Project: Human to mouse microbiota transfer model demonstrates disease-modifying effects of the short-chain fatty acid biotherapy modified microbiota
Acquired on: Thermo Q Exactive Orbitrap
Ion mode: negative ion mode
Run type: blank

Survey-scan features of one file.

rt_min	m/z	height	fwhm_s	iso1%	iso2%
15.20	369.8506	9.4e4	41	-	-
15.20	388.8321	5.7e4	70	-	-
15.20	192.9980	5.0e4	15	-	-
15.20	483.8009	4.2e4	32	-	-
15.20	433.8277	4.2e4	50	-	-
15.23	199.0150	9.2e4	13	-	-
15.23	280.9605	4.4e4	11	-	-
15.23	132.9842	4.2e4	126	-	-
15.23	221.0229	4.1e4	12	-	-
15.23	136.0371	3.5e4	11	-	-
15.25	264.9866	6.4e4	17	-	-
15.25	536.7843	3.9e4	29	-	-
15.25	505.7925	3.5e4	29	-	-
15.27	148.9617	1.2e5	103	-	-
15.27	427.8121	3.7e4	13	-	-
15.27	342.8654	3.7e4	15	-	-
15.28	174.9963	6.6e4	11	-	-
15.30	441.8150	4.4e4	51	-	-
15.30	177.0204	3.5e4	28	-	-
15.30	133.0182	3.4e4	85	-	-
15.35	316.8682	9.6e4	41	-	-
15.35	296.8739	9.0e4	46	-	-
15.35	100.9786	3.4e4	20	-	-
15.38	103.9987	1.3e5	580	-	-
15.38	119.0300	5.5e4	15	-	-
15.38	480.7925	4.2e4	18	-	-
15.38	558.7746	3.8e4	43	-	-
15.38	302.8962	3.4e4	52	-	-
15.39	450.8154	1.3e5	52	-	-
15.41	159.0354	1.0e5	11	-	-
15.41	399.8274	6.9e4	38	-	-
15.41	360.8505	6.1e4	36	-	-
15.41	136.0503	4.9e4	12	-	-
15.41	544.7691	4.3e4	38	-	-
15.41	404.8070	3.4e4	30	-	-
15.43	516.7879	1.1e5	52	-	-
15.43	119.0430	1.0e5	15	-	-
15.43	430.8198	6.6e4	43	-	-
15.43	190.9186	5.6e4	94	-	-
15.43	555.7658	3.9e4	32	-	-
